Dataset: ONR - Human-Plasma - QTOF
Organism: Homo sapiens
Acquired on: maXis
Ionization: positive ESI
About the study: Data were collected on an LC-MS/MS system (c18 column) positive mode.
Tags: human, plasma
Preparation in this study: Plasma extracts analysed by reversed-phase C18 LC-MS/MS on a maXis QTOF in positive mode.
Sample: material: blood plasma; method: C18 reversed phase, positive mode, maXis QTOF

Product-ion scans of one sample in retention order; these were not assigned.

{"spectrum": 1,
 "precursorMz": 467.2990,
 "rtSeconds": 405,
 "ions": [[464.2668, 5], [465.2838, 14], [467.2966, 100]]}

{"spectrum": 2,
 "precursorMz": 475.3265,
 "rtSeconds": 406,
 "ions": [[95.0868, 7], [97.0665, 5], [105.0723, 6], [147.1171, 6], [179.1447, 5], [306.2793, 14], [307.2859, 6], [337.2741, 100], [338.2768, 17], [475.3224, 44]]}

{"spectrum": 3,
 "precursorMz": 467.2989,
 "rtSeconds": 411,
 "ions": [[80.9470, 2], [465.2824, 17], [467.2971, 100]]}

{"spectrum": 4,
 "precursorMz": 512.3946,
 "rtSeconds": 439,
 "ions": [[102.0932, 14], [104.1062, 14], [123.1153, 11], [184.0744, 53], [185.0786, 5], [255.2346, 38], [312.2888, 100], [313.2911, 17], [338.3081, 13], [512.3920, 13]]}

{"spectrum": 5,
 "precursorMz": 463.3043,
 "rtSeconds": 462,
 "ions": [[165.0927, 36], [344.2292, 7], [345.2379, 13], [451.2008, 5], [463.3058, 100]]}

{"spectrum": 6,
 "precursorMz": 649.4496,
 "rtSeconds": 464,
 "ions": [[184.0719, 9], [649.4478, 100]]}

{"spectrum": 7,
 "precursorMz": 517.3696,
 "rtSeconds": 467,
 "ions": [[343.2213, 12], [446.2316, 10], [517.3707, 100]]}

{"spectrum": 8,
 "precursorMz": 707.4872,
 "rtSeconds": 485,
 "ions": [[184.0733, 100], [185.0770, 5], [186.0804, 1], [345.2480, 2], [425.2927, 2], [707.4917, 27]]}

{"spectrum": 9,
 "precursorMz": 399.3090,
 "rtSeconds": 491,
 "ions": [[115.9640, 2], [311.2943, 10], [343.2206, 5], [399.3089, 100]]}

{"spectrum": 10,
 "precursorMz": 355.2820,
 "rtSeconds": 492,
 "ions": [[131.0906, 5], [267.1172, 5], [317.1801, 17], [355.2833, 100]]}

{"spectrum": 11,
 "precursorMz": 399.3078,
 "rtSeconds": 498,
 "ions": [[147.1152, 4], [311.2949, 100], [312.3020, 25], [399.3095, 92]]}

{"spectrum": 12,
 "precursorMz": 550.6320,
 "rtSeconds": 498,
 "ions": [[298.3540, 6], [335.2204, 6], [425.2854, 5], [509.2817, 24], [510.2783, 10], [550.6294, 100]]}

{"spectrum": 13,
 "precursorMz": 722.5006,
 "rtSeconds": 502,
 "ions": [[184.0731, 100], [185.0745, 4], [343.2248, 11], [720.4929, 3], [722.4946, 17]]}

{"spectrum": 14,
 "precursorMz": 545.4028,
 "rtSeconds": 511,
 "ions": [[507.3070, 3], [543.3272, 4], [543.3946, 3], [545.4023, 100]]}

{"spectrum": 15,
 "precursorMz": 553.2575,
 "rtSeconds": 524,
 "ions": [[80.9483, 3], [298.3454, 6], [361.2324, 3], [419.1799, 8], [471.3705, 2], [550.6295, 100], [551.3389, 2], [551.6342, 45], [553.2579, 68]]}

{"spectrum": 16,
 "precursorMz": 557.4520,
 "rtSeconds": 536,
 "ions": [[301.2116, 100], [302.2152, 19], [303.2181, 1]]}

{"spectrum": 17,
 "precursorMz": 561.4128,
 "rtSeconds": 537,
 "ions": [[123.0416, 1], [140.0716, 1], [181.0835, 1], [184.8884, 1], [193.0853, 1], [197.0765, 1], [209.0781, 1], [251.0842, 1], [263.1632, 1], [267.1222, 1], [281.1732, 2], [281.2937, 1], [282.2784, 2], [283.1879, 1], [299.3079, 1], [301.2129, 10], [302.2158, 9], [303.2205, 1], [310.3133, 2], [319.2209, 1], [327.3342, 1], [337.2389, 3], [339.2456, 1], [340.2579, 1], [519.2609, 1], [525.3303, 1], [541.3878, 1], [543.4066, 3], [544.4036, 1], [558.3929, 1], [559.1329, 1], [559.2974, 1], [559.3416, 2], [559.4163, 9], [559.5080, 1], [561.4128, 100]]}

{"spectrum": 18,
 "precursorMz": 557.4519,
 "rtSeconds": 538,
 "ions": [[140.0683, 5], [179.1036, 4], [193.0841, 5], [195.1407, 4], [197.0784, 6], [209.0782, 5], [271.1136, 5], [279.1528, 4], [281.1765, 9], [301.2114, 100], [302.2174, 13], [335.1682, 4], [337.2356, 5], [513.3530, 14], [525.3097, 6], [543.4037, 6], [555.2969, 6], [555.3690, 6]]}

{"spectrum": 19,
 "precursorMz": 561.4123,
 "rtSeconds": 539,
 "ions": [[165.0532, 4], [281.1762, 11], [281.2973, 10], [282.2798, 9], [283.1869, 11], [307.1502, 5], [310.3097, 17], [339.2472, 19], [559.1316, 100], [559.3532, 5], [559.4119, 25], [559.5176, 4], [561.4130, 85]]}

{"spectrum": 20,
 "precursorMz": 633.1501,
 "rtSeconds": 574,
 "ions": [[73.0462, 1], [82.9463, 1], [181.0850, 1], [184.8880, 1], [223.0625, 4], [224.0656, 2], [225.0594, 2], [266.9966, 1], [268.9942, 1], [281.0505, 1], [282.0538, 1], [283.0501, 1], [285.0151, 1], [286.0099, 1], [287.0070, 2], [288.0017, 1], [297.0863, 1], [298.0859, 1], [299.0667, 1], [300.0638, 1], [301.0598, 2], [341.0185, 1], [355.0685, 4], [356.0706, 2], [357.0668, 4], [358.0709, 2], [360.0397, 1], [361.0150, 1], [371.1015, 1], [372.1015, 1], [373.0959, 1], [431.0842, 1], [631.4763, 2], [633.1511, 100]]}

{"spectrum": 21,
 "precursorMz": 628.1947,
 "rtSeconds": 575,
 "ions": [[73.0457, 4], [149.0464, 5], [167.0546, 7], [207.0336, 8], [208.0314, 5], [209.0782, 4], [223.0639, 47], [224.0680, 7], [225.0432, 21], [266.9997, 19], [267.9998, 4], [281.0550, 16], [282.0547, 4], [285.0088, 30], [286.0111, 4], [287.0097, 9], [297.0869, 7], [299.0629, 44], [300.0590, 7], [301.0538, 5], [303.0233, 4], [331.1046, 11], [341.0135, 7], [343.0153, 5], [355.0698, 100], [356.0710, 25], [357.0743, 18], [359.0266, 12], [360.0320, 8], [361.0372, 5], [371.0994, 16], [372.1048, 6], [429.0884, 9], [430.0913, 4], [625.0452, 5], [626.3838, 3]]}

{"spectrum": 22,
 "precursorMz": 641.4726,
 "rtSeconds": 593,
 "ions": [[184.8883, 8], [185.8915, 6], [242.8464, 10], [283.2646, 24], [284.2635, 6], [284.8157, 8], [311.2932, 21], [325.2144, 8], [359.2167, 7], [361.2321, 100], [362.2365, 17], [638.6046, 10], [639.4471, 9], [639.6088, 9], [641.4703, 63]]}

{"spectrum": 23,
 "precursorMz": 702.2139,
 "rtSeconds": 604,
 "ions": [[73.0473, 7], [149.0445, 8], [151.0417, 3], [167.0567, 7], [181.0839, 7], [184.0730, 27], [207.0314, 4], [223.0629, 24], [224.0703, 6], [225.0446, 9], [226.0466, 4], [266.9966, 8], [268.9890, 4], [281.0507, 13], [282.0504, 4], [285.0104, 20], [297.0834, 7], [299.0609, 31], [300.0549, 4], [301.0600, 4], [329.1718, 3], [341.0205, 17], [342.0188, 6], [355.0695, 100], [356.0699, 36], [357.0706, 19], [358.0668, 9], [359.0289, 25], [360.0269, 8], [361.0301, 8], [371.1043, 20], [372.1031, 9], [373.0991, 9], [429.0896, 30], [430.0869, 7], [446.1188, 4]]}

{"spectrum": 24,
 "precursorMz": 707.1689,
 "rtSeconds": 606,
 "ions": [[149.0448, 1], [184.0728, 1], [223.0656, 1], [224.0643, 2], [225.0447, 2], [281.0536, 1], [282.0523, 1], [283.0460, 1], [284.8167, 1], [285.0081, 2], [287.0081, 1], [297.0908, 1], [299.0652, 2], [300.0673, 1], [301.0615, 2], [342.0191, 1], [355.0725, 4], [356.0729, 3], [357.0649, 4], [358.0701, 1], [359.0293, 2], [361.0226, 1], [373.1024, 1], [429.0875, 1], [431.0890, 1], [703.5222, 1], [707.1691, 100]]}

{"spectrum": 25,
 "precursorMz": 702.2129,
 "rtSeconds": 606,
 "ions": [[73.0477, 10], [80.9491, 6], [184.0738, 54], [184.8882, 11], [207.0284, 7], [223.0642, 25], [224.0633, 10], [225.0430, 13], [227.0401, 7], [266.9984, 11], [281.0503, 15], [284.8116, 7], [285.0073, 35], [286.0151, 9], [287.0049, 7], [297.0877, 12], [298.0798, 8], [299.0611, 27], [300.0609, 19], [301.0609, 9], [341.0189, 26], [355.0705, 100], [356.0698, 45], [357.0712, 21], [359.0266, 23], [360.0266, 9], [371.0961, 23], [373.0855, 6], [429.0901, 18], [430.0870, 8], [445.1208, 6]]}

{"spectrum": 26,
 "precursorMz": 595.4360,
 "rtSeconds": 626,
 "ions": [[184.8902, 6], [195.1007, 5], [284.8180, 6], [310.3083, 7], [593.3599, 5], [595.4324, 100]]}

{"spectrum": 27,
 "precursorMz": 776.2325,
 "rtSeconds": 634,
 "ions": [[73.0440, 7], [149.0445, 7], [167.0552, 8], [223.0644, 29], [224.0648, 8], [225.0435, 14], [239.0937, 4], [266.9965, 6], [281.0510, 26], [282.0505, 12], [283.0482, 8], [285.0110, 18], [286.0106, 6], [287.0048, 6], [297.0820, 13], [299.0609, 35], [300.0624, 10], [301.0612, 10], [341.0206, 17], [343.0163, 6], [355.0700, 100], [356.0720, 35], [357.0676, 27], [358.0726, 5], [359.0292, 39], [360.0308, 10], [361.0260, 9], [371.1014, 33], [372.1049, 11], [373.0959, 6], [415.0368, 6], [429.0891, 27], [430.0939, 16], [431.0881, 9], [432.0919, 4], [445.1189, 10]]}

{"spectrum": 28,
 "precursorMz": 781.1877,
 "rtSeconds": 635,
 "ions": [[123.0409, 3], [184.0737, 6], [223.0614, 3], [224.0662, 3], [225.0637, 3], [284.8144, 4], [285.0129, 2], [287.0028, 3], [298.0834, 2], [299.0580, 2], [300.0684, 3], [342.7697, 4], [343.0117, 2], [355.0696, 10], [356.0719, 12], [357.0664, 6], [359.0301, 4], [361.0264, 4], [362.0237, 2], [372.0971, 2], [374.0884, 2], [416.0371, 2], [429.0909, 4], [431.0905, 2], [779.4103, 3], [781.1886, 100]]}

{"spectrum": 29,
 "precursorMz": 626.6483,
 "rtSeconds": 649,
 "ions": [[123.0410, 6], [190.9028, 8], [191.8983, 4], [267.9415, 4], [311.1462, 3], [332.9517, 3], [355.0722, 8], [393.9683, 4], [394.9695, 3], [413.9746, 7], [414.9754, 4], [416.9817, 4], [456.0465, 3], [456.9912, 6], [457.9932, 4], [476.9933, 5], [477.9909, 5], [478.9841, 4], [540.0120, 4], [541.0111, 25], [542.0130, 8], [559.0219, 12], [560.0318, 5], [622.0317, 7], [623.0296, 100], [624.0337, 80], [624.4664, 5], [625.0311, 6]]}

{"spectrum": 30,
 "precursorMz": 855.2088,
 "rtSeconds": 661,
 "ions": [[149.0477, 3], [223.0624, 10], [224.0631, 2], [225.0467, 4], [226.0449, 3], [267.0005, 6], [281.0507, 4], [282.0554, 3], [283.0520, 3], [285.0107, 5], [287.0124, 3], [297.0839, 2], [299.0627, 7], [300.0616, 4], [301.0633, 3], [341.0222, 3], [342.0220, 4], [343.0112, 4], [355.0699, 24], [356.0706, 19], [357.0677, 17], [358.0682, 5], [359.0284, 6], [359.0676, 3], [360.0286, 6], [361.0263, 5], [371.0969, 7], [372.1003, 7], [373.0995, 7], [429.0853, 7], [430.0917, 5], [431.0860, 5], [432.0909, 3], [445.1210, 3], [446.1184, 3], [855.2066, 100]]}

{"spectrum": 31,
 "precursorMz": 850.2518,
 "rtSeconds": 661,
 "ions": [[73.0465, 4], [149.0470, 3], [167.0549, 4], [223.0645, 17], [224.0658, 3], [225.0457, 7], [266.9997, 7], [281.0517, 12], [282.0531, 4], [285.0114, 14], [286.0072, 3], [297.0830, 12], [299.0609, 26], [300.0631, 6], [301.0623, 2], [341.0189, 10], [342.0153, 3], [343.0161, 4], [355.0699, 100], [356.0716, 33], [357.0670, 17], [358.0729, 3], [359.0291, 17], [360.0345, 3], [361.0247, 3], [371.1006, 35], [372.1029, 13], [373.1027, 5], [374.0963, 3], [415.0368, 5], [429.0917, 22], [430.0930, 7], [431.0886, 7], [445.1207, 8], [446.1230, 5], [504.1075, 3]]}

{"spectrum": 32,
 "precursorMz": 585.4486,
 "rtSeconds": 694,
 "ions": [[80.9476, 6], [129.9858, 4], [158.9629, 4], [177.0898, 3], [216.9227, 3], [237.1497, 4], [255.1213, 4], [281.1403, 3], [311.1540, 4], [529.3881, 7], [582.2797, 3], [582.4061, 3], [583.3097, 4], [583.4821, 3], [585.4493, 100]]}

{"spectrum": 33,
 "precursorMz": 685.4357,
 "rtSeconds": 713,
 "ions": [[685.4357, 100]]}

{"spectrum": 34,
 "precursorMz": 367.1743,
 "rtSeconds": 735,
 "ions": [[123.0408, 53], [132.9834, 61], [163.0000, 53], [175.0342, 67], [181.0838, 63], [193.0851, 64], [223.0931, 43], [237.1100, 53], [293.1360, 47], [307.1528, 62], [309.1347, 52], [309.1696, 41], [365.1562, 72], [365.1935, 86], [367.1707, 100]]}

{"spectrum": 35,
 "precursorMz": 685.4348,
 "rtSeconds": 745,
 "ions": [[158.9668, 4], [161.0160, 6], [162.9987, 8], [181.0846, 7], [193.0846, 7], [197.0760, 5], [211.0993, 4], [216.9250, 7], [226.9536, 7], [551.0056, 4], [683.4359, 6], [685.4376, 100]]}

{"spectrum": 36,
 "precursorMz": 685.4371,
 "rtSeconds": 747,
 "ions": [[123.0436, 4], [184.8868, 4], [216.9219, 6], [223.0934, 3], [226.9483, 9], [252.1272, 3], [253.1031, 3], [255.1233, 5], [311.1420, 5], [321.1299, 4], [329.1629, 4], [343.2249, 4], [354.1600, 4], [476.0191, 3], [683.3503, 4], [683.4343, 9], [683.5679, 3], [683.6309, 6], [685.4374, 100]]}

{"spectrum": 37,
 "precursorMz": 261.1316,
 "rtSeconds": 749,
 "ions": [[259.1165, 5], [261.1313, 100]]}

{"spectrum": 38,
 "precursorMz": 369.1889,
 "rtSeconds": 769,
 "ions": [[90.9769, 48], [123.0421, 91], [135.0778, 45], [137.0591, 39], [162.9965, 89], [179.1029, 50], [181.0850, 65], [183.0637, 82], [184.8921, 37], [209.0752, 78], [231.1030, 38], [237.1091, 100], [367.2024, 92]]}

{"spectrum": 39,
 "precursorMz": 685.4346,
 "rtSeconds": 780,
 "ions": [[121.0633, 5], [123.0394, 6], [158.9664, 9], [162.9989, 7], [175.0342, 5], [181.0830, 7], [191.0304, 6], [197.0782, 5], [216.9240, 8], [217.1084, 6], [223.0955, 8], [226.9514, 9], [235.1311, 5], [243.9446, 5], [253.1003, 6], [683.4243, 6], [683.4777, 6], [685.4363, 100]]}

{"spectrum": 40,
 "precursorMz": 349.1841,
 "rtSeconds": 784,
 "ions": [[291.1494, 4], [293.1369, 5], [347.1700, 11], [349.1842, 100]]}

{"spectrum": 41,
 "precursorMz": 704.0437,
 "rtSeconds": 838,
 "ions": [[602.0266, 6], [644.0094, 100], [645.0145, 17], [646.0028, 4]]}
